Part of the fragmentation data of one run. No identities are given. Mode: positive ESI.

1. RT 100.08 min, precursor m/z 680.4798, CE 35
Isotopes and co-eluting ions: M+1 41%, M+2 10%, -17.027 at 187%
297.905 ... 0.287
327.265 ... 0.265
343.072 ... 0.157
399.273 ... 0.132
432.654 ... 0.222
437.512 ... 0.350
459.431 ... 0.307
475.057 ... 0.230
481.789 ... 0.202
533.434 ... 0.371
581.429 ... 0.167
597.757 ... 0.134
609.717 ... 0.186
619.248 ... 0.194
644.996 ... 0.439
657.177 ... 0.181
661.611 ... 0.442
662.523 ... 1.000

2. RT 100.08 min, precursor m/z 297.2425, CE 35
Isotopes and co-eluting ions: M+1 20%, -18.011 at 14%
140.940 ... 0.024
183.162 ... 0.036
197.112 ... 0.111
211.174 ... 0.062
221.242 ... 0.108
227.010 ... 0.034
237.081 ... 0.050
239.122 ... 0.182
243.104 ... 0.030
261.138 ... 0.051
279.249 ... 1.000
280.270 ... 0.030

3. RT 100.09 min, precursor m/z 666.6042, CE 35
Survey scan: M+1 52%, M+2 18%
310.663 ... 0.174
417.291 ... 0.075
461.289 ... 0.116
469.288 ... 0.064
488.214 ... 0.122
499.296 ... 0.101
539.394 ... 0.117
549.239 ... 0.214
580.136 ... 0.157
597.335 ... 0.266
604.455 ... 0.088
609.418 ... 0.149
618.661 ... 0.171
625.998 ... 0.280
631.202 ... 0.107
639.484 ... 0.167
649.455 ... 1.000
650.598 ... 0.278

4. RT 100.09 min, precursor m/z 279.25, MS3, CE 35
95.071 ... 0.106
99.691 ... 0.110
106.799 ... 0.053
110.472 ... 0.215
120.692 ... 0.060
136.991 ... 0.150
139.222 ... 0.056
145.206 ... 0.135
155.006 ... 0.055
182.977 ... 0.090
185.105 ... 0.130
193.158 ... 0.112
197.303 ... 0.064
203.210 ... 0.384
221.130 ... 0.885
237.156 ... 0.216
243.161 ... 0.165
261.365 ... 1.000

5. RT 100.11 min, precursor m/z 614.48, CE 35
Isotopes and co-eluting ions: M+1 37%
265.140 ... 0.049
271.114 ... 0.033
309.081 ... 0.043
313.135 ... 0.038
315.052 ... 0.072
353.061 ... 0.052
414.869 ... 0.059
415.505 ... 0.057
465.108 ... 0.050
508.711 ... 0.043
520.515 ... 0.037
544.299 ... 0.034
547.823 ... 0.066
553.209 ... 0.089
563.903 ... 0.034
565.451 ... 0.060
577.105 ... 0.047
597.272 ... 1.000

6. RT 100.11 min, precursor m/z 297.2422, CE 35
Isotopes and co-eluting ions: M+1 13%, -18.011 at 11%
196.868 ... 0.034
203.119 ... 0.028
211.146 ... 0.030
225.055 ... 0.021
237.246 ... 0.036
239.172 ... 0.113
243.077 ... 0.028
256.069 ... 0.021
261.244 ... 0.061
279.171 ... 1.000

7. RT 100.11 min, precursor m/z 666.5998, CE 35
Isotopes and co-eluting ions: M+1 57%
219.044 ... 0.384
403.256 ... 0.577
432.150 ... 0.801
481.213 ... 0.475
497.487 ... 0.499
549.175 ... 0.538
585.695 ... 0.947
590.615 ... 0.434
597.166 ... 0.734
599.744 ... 0.533
607.502 ... 0.524
611.472 ... 0.349
621.549 ... 0.649
623.631 ... 0.374
626.328 ... 0.936
649.305 ... 1.000
649.913 ... 0.342
651.181 ... 0.473

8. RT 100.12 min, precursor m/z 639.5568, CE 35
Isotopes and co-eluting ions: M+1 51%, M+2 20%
189.133 ... 0.225
219.256 ... 0.221
281.336 ... 0.211
309.216 ... 0.350
337.376 ... 0.281
369.202 ... 0.198
388.932 ... 0.607
390.673 ... 0.393
407.066 ... 0.172
407.933 ... 0.375
433.390 ... 0.637
528.717 ... 0.202
590.286 ... 0.192
591.509 ... 0.695
605.335 ... 0.234
609.221 ... 0.276
612.416 ... 0.245
622.691 ... 1.000

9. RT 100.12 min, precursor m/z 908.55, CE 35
293.189 ... 0.053
295.361 ... 0.064
311.348 ... 0.062
329.124 ... 0.190
354.841 ... 0.089
477.357 ... 0.235
520.997 ... 0.071
615.583 ... 0.060
671.373 ... 0.077
683.050 ... 0.059
714.985 ... 0.091
787.355 ... 0.886
803.255 ... 0.072
805.417 ... 0.081
831.511 ... 0.056
884.875 ... 0.100
890.170 ... 0.053
891.440 ... 1.000

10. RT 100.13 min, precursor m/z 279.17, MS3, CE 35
109.025 ... 0.056
121.166 ... 0.075
136.963 ... 0.233
147.104 ... 0.065
151.021 ... 0.073
158.951 ... 0.103
161.003 ... 0.072
162.983 ... 0.069
167.076 ... 0.085
168.983 ... 0.168
177.184 ... 0.144
187.023 ... 0.166
194.986 ... 0.059
203.067 ... 0.085
221.225 ... 0.961
237.195 ... 0.225
243.368 ... 0.510
261.232 ... 1.000

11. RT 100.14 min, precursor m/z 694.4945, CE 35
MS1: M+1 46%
607.317 ... 0.067
662.853 ... 0.127
663.477 ... 1.000

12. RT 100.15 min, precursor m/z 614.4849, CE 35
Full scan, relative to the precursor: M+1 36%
265.018 ... 0.023
270.969 ... 0.079
308.991 ... 0.042
315.187 ... 0.055
327.226 ... 0.032
353.358 ... 0.029
356.793 ... 0.061
357.400 ... 0.032
415.378 ... 0.117
421.436 ... 0.035
464.903 ... 0.077
479.010 ... 0.060
490.996 ... 0.069
553.501 ... 0.045
580.627 ... 0.025
596.795 ... 0.298
597.457 ... 1.000

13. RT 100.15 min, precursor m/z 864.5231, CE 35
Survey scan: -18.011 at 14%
329.234 ... 0.086
373.373 ... 0.048
477.197 ... 0.054
479.424 ... 0.039
521.258 ... 0.127
592.949 ... 0.059
639.538 ... 0.076
651.155 ... 0.046
655.316 ... 0.090
697.445 ... 0.048
699.591 ... 0.063
715.379 ... 0.042
743.288 ... 0.557
759.224 ... 0.041
801.285 ... 0.035
810.250 ... 0.046
832.163 ... 0.058
847.267 ... 1.000

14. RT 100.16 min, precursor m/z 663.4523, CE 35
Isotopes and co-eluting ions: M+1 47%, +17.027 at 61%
348.316 ... 0.023
409.044 ... 0.028
439.350 ... 0.025
484.767 ... 0.025
495.331 ... 0.033
496.364 ... 0.074
551.632 ... 0.216
552.462 ... 0.398
607.310 ... 0.458
608.460 ... 1.000
646.713 ... 0.026

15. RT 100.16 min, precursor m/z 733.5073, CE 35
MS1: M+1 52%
253.303 ... 0.046
302.362 ... 0.040
330.264 ... 0.043
342.249 ... 0.042
504.502 ... 0.056
505.215 ... 0.044
507.266 ... 0.052
571.563 ... 0.036
577.454 ... 0.048
611.293 ... 0.428
612.389 ... 0.444
687.597 ... 0.039
692.132 ... 0.042
697.100 ... 0.133
701.349 ... 0.043
715.205 ... 1.000
716.151 ... 0.954
717.582 ... 0.035

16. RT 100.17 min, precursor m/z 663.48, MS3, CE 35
495.399 ... 0.075
550.623 ... 0.024
551.460 ... 0.446
607.416 ... 1.000

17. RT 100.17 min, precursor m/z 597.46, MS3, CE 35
202.544 ... 0.332
264.885 ... 0.121
315.186 ... 1.000
415.366 ... 0.289
509.431 ... 0.385

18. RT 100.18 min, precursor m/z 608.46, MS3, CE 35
428.056 ... 0.024
495.306 ... 0.065
496.432 ... 0.234
551.526 ... 0.223
552.471 ... 1.000
593.496 ... 0.022

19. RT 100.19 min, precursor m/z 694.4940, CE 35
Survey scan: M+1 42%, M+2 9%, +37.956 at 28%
607.314 ... 0.072
663.426 ... 1.000
676.387 ... 0.027

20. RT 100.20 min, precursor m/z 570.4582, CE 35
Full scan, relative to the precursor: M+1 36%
353.141 ... 0.021
371.328 ... 0.085
521.180 ... 0.023
535.313 ... 0.027
552.605 ... 0.105
553.416 ... 1.000

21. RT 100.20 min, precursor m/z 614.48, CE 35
315.300 ... 0.026
355.302 ... 0.034
357.008 ... 0.031
380.750 ... 0.030
397.388 ... 0.026
415.371 ... 0.065
478.806 ... 0.085
479.407 ... 0.021
519.209 ... 0.021
536.986 ... 0.025
567.439 ... 0.047
570.591 ... 0.038
595.457 ... 0.046
597.319 ... 1.000

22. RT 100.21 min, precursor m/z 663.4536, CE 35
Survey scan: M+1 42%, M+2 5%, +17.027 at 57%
495.390 ... 0.025
496.156 ... 0.039
551.412 ... 0.326
552.426 ... 0.364
607.347 ... 0.684
608.409 ... 1.000

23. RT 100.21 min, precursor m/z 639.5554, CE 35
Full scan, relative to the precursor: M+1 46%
303.152 ... 0.109
341.341 ... 0.159
387.248 ... 0.168
389.279 ... 0.426
390.192 ... 0.492
406.961 ... 0.311
408.054 ... 0.203
410.183 ... 0.117
431.290 ... 0.141
516.861 ... 0.100
580.576 ... 0.100
587.530 ... 0.095
591.390 ... 0.212
609.258 ... 0.093
611.489 ... 0.296
612.606 ... 0.158
621.445 ... 1.000
622.601 ... 0.900

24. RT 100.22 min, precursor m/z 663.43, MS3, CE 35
495.216 ... 0.118
551.310 ... 0.644
607.337 ... 1.000
607.938 ... 0.042

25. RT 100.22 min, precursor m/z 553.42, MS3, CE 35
174.966 ... 0.121
177.126 ... 0.085
220.785 ... 0.292
226.733 ... 0.131
265.006 ... 0.240
271.232 ... 0.499
283.142 ... 0.619
315.110 ... 0.320
327.225 ... 0.085
371.132 ... 0.888
402.006 ... 0.210
421.464 ... 0.130
509.395 ... 0.078
535.142 ... 1.000

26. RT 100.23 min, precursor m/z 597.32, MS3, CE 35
176.984 ... 0.509
220.979 ... 0.482
270.698 ... 0.409
271.420 ... 0.179
283.250 ... 0.325
299.371 ... 0.325
309.080 ... 0.373
313.950 ... 0.074
327.337 ... 0.361
359.312 ... 0.261
415.447 ... 1.000
421.409 ... 0.189
509.139 ... 0.611
553.434 ... 0.926
568.558 ... 0.139
579.366 ... 0.195

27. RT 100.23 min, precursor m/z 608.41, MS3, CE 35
495.460 ... 0.169
496.401 ... 0.241
551.536 ... 0.373
552.381 ... 1.000

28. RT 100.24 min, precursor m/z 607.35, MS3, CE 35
495.267 ... 0.272
551.262 ... 1.000
564.420 ... 0.024

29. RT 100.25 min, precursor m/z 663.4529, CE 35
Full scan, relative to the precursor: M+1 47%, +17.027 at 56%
495.289 ... 0.064
551.356 ... 0.517
607.356 ... 1.000

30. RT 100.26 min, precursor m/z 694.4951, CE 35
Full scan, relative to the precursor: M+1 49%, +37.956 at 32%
607.362 ... 0.047
663.392 ... 1.000

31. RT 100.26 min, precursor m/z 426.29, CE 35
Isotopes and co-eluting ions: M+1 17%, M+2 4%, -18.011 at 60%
127.068 ... 0.039
135.175 ... 0.058
148.999 ... 0.048
197.157 ... 0.132
198.224 ... 0.060
233.005 ... 0.035
234.272 ... 0.171
271.284 ... 0.131
315.311 ... 0.181
338.411 ... 0.035
339.650 ... 0.086
357.368 ... 0.031
368.167 ... 0.057
381.877 ... 0.093
390.440 ... 0.187
395.397 ... 0.047
408.066 ... 1.000
409.236 ... 0.124

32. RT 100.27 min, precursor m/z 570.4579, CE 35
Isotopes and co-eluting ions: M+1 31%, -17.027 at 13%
271.026 ... 0.036
274.921 ... 0.025
371.342 ... 0.140
509.432 ... 0.037
534.592 ... 0.020
539.477 ... 0.033
553.219 ... 1.000

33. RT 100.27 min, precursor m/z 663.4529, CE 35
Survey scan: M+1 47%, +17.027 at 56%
495.304 ... 0.046
496.413 ... 0.047
551.308 ... 0.303
552.352 ... 0.462
607.328 ... 0.679
608.428 ... 1.000
645.731 ... 0.021

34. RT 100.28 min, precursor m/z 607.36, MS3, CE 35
495.269 ... 0.336
551.408 ... 1.000

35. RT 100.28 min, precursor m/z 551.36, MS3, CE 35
457.639 ... 0.022
495.397 ... 1.000

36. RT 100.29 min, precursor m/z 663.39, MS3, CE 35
495.182 ... 0.033
551.400 ... 0.510
606.783 ... 0.045
607.445 ... 1.000

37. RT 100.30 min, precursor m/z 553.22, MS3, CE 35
161.007 ... 0.070
176.503 ... 0.043
177.168 ... 0.097
221.256 ... 0.149
258.963 ... 0.069
265.078 ... 0.218
271.238 ... 0.133
279.475 ... 0.043
283.283 ... 0.059
309.180 ... 0.060
315.242 ... 0.391
353.241 ... 0.155
371.382 ... 1.000
422.357 ... 0.069
446.897 ... 0.064
465.396 ... 0.102
509.152 ... 0.294
534.110 ... 0.093

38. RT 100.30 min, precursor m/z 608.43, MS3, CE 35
495.167 ... 0.059
496.423 ... 0.289
551.490 ... 0.260
552.416 ... 1.000

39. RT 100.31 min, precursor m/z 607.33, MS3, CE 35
161.816 ... 0.070
495.370 ... 0.253
551.239 ... 1.000

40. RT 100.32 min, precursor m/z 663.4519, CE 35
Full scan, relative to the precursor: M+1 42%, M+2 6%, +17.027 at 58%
495.162 ... 0.052
551.378 ... 0.575
607.368 ... 1.000

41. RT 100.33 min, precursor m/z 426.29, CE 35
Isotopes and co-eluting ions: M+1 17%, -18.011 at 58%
159.008 ... 0.073
174.961 ... 0.089
188.239 ... 0.123
197.204 ... 0.131
225.964 ... 0.055
242.267 ... 0.051
257.102 ... 0.060
273.945 ... 0.073
282.138 ... 0.082
310.020 ... 0.073
364.303 ... 0.135
368.044 ... 0.151
377.017 ... 0.055
380.366 ... 0.090
390.745 ... 0.177
395.250 ... 0.364
408.231 ... 1.000
409.184 ... 0.396

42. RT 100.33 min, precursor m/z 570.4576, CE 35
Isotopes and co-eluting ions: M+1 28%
176.932 ... 0.026
265.095 ... 0.039
271.134 ... 0.031
309.039 ... 0.057
315.116 ... 0.041
327.248 ... 0.066
353.303 ... 0.040
359.254 ... 0.026
371.346 ... 0.055
447.151 ... 0.034
507.605 ... 0.036
509.562 ... 0.022
534.920 ... 0.050
536.262 ... 0.059
539.257 ... 0.023
552.689 ... 0.289
553.435 ... 1.000

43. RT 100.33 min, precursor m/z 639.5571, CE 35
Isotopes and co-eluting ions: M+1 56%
200.883 ... 0.074
369.189 ... 0.139
371.410 ... 0.330
373.333 ... 0.182
387.193 ... 0.147
389.187 ... 0.639
393.420 ... 0.047
406.392 ... 0.156
407.182 ... 0.192
413.813 ... 0.062
509.347 ... 0.065
544.662 ... 0.056
607.578 ... 0.143
608.371 ... 0.057
611.512 ... 0.478
621.038 ... 0.105
621.665 ... 1.000
622.499 ... 0.078

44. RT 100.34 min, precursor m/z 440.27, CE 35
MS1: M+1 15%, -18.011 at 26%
142.984 ... 0.108
152.896 ... 0.114
198.805 ... 0.119
225.093 ... 0.218
229.158 ... 0.171
247.070 ... 0.131
254.235 ... 0.174
277.033 ... 0.236
333.375 ... 0.259
343.412 ... 0.106
353.317 ... 0.239
365.826 ... 0.152
378.413 ... 0.186
381.853 ... 0.200
384.067 ... 0.277
404.947 ... 0.378
422.239 ... 1.000
423.321 ... 0.799

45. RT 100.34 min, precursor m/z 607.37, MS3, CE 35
495.437 ... 0.269
551.332 ... 1.000

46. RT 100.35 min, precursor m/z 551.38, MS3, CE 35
495.327 ... 1.000

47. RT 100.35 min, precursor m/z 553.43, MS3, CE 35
177.044 ... 0.297
182.678 ... 0.215
221.426 ... 0.057
222.775 ... 0.057
270.935 ... 0.159
283.143 ... 0.105
315.155 ... 0.687
321.251 ... 0.133
326.711 ... 0.093
327.557 ... 0.116
330.880 ... 0.113
353.255 ... 0.285
371.197 ... 1.000
421.577 ... 0.567
465.336 ... 0.382
471.471 ... 0.101
509.370 ... 0.372
535.825 ... 0.087

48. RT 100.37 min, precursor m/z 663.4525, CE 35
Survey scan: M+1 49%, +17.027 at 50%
495.271 ... 0.071
551.356 ... 0.507
607.344 ... 1.000

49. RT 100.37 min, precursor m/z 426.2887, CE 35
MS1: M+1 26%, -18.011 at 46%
167.011 ... 0.023
185.111 ... 0.045
186.990 ... 0.057
221.026 ... 0.154
245.023 ... 0.105
254.289 ... 0.079
281.020 ... 0.050
324.374 ... 0.057
347.298 ... 0.043
368.390 ... 0.123
390.865 ... 0.073
395.083 ... 0.399
398.859 ... 0.025
407.497 ... 0.106
408.300 ... 1.000
409.396 ... 0.104
410.911 ... 0.045

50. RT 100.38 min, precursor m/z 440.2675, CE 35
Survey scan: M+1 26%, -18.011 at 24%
166.960 ... 0.074
182.949 ... 0.060
185.181 ... 0.095
225.227 ... 0.070
245.046 ... 0.079
338.240 ... 0.082
353.314 ... 0.198
366.109 ... 0.095
384.279 ... 0.152
387.075 ... 0.205
391.365 ... 0.119
393.660 ... 0.086
404.792 ... 0.440
408.366 ... 0.250
409.383 ... 0.212
421.371 ... 0.336
422.305 ... 1.000
423.214 ... 0.177

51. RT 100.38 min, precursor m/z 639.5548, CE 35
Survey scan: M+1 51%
341.352 ... 0.065
359.264 ... 0.067
369.348 ... 0.122
371.269 ... 0.178
387.363 ... 0.069
389.279 ... 0.798
407.051 ... 0.520
439.250 ... 0.083
459.352 ... 0.109
504.812 ... 0.205
540.500 ... 0.073
551.143 ... 0.194
554.944 ... 0.182
592.727 ... 0.279
593.796 ... 0.313
610.991 ... 0.071
611.667 ... 0.392
621.477 ... 1.000

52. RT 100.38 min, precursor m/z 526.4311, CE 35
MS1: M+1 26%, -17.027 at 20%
262.149 ... 0.025
315.055 ... 0.022
327.201 ... 0.047
477.296 ... 0.052
495.200 ... 0.029
509.212 ... 1.000
509.876 ... 0.028

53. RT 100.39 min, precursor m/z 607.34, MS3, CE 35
495.380 ... 0.274
551.310 ... 1.000

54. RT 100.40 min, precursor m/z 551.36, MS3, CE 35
439.038 ... 0.029
495.380 ... 1.000

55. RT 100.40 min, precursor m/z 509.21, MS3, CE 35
182.400 ... 0.085
221.287 ... 0.044
265.151 ... 0.044
271.204 ... 0.096
308.962 ... 0.038
314.758 ... 0.108
327.138 ... 1.000
465.353 ... 0.036

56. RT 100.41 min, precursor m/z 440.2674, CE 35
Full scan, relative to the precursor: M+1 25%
160.809 ... 0.070
188.817 ... 0.048
235.103 ... 0.063
253.290 ... 0.057
339.196 ... 0.072
346.412 ... 0.054
353.326 ... 0.234
365.985 ... 0.106
383.346 ... 0.055
384.123 ... 0.122
391.174 ... 0.103
395.242 ... 0.048
398.738 ... 0.065
408.298 ... 0.114
409.200 ... 0.196
421.473 ... 0.299
422.222 ... 1.000
423.246 ... 0.108

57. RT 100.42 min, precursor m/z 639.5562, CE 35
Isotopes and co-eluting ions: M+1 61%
219.023 ... 0.061
302.873 ... 0.042
359.225 ... 0.044
369.398 ... 0.167
371.194 ... 0.224
373.364 ... 0.039
389.250 ... 0.632
397.169 ... 0.031
406.435 ... 0.039
407.038 ... 0.344
429.490 ... 0.031
569.162 ... 0.045
583.450 ... 0.075
597.884 ... 0.034
604.008 ... 0.058
611.556 ... 0.423
621.449 ... 1.000
622.461 ... 0.056

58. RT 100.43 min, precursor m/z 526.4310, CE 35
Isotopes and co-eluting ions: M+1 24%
327.319 ... 0.061
495.075 ... 0.024
508.744 ... 0.076
509.422 ... 1.000

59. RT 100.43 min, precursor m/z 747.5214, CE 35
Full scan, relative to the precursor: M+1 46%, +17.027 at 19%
299.286 ... 0.108
313.087 ... 0.094
396.717 ... 0.109
564.231 ... 0.111
597.490 ... 0.092
612.239 ... 0.625
633.096 ... 0.087
641.467 ... 0.109
653.303 ... 0.124
662.640 ... 0.296
663.512 ... 1.000
688.529 ... 0.121
702.142 ... 0.088
712.944 ... 0.196
716.115 ... 0.163
729.408 ... 0.561
730.388 ... 0.467
731.069 ... 0.136

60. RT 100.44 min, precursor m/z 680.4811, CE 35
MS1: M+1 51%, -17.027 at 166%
279.822 ... 0.274
333.353 ... 0.086
336.000 ... 0.054
392.870 ... 0.062
449.929 ... 0.063
541.084 ... 0.065
543.082 ... 0.092
547.146 ... 0.060
552.504 ... 0.053
620.403 ... 0.109
629.907 ... 0.077
631.146 ... 0.142
643.815 ... 0.063
645.714 ... 0.077
649.412 ... 0.088
661.128 ... 0.058
662.476 ... 1.000
663.406 ... 0.188

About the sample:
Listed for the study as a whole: food metagenome, blank sample
MS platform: LTQ-FT (Thermo Fisher Scientific)
Sample: organism: food metagenome; food: Lactic acid bacteria beverages
Project: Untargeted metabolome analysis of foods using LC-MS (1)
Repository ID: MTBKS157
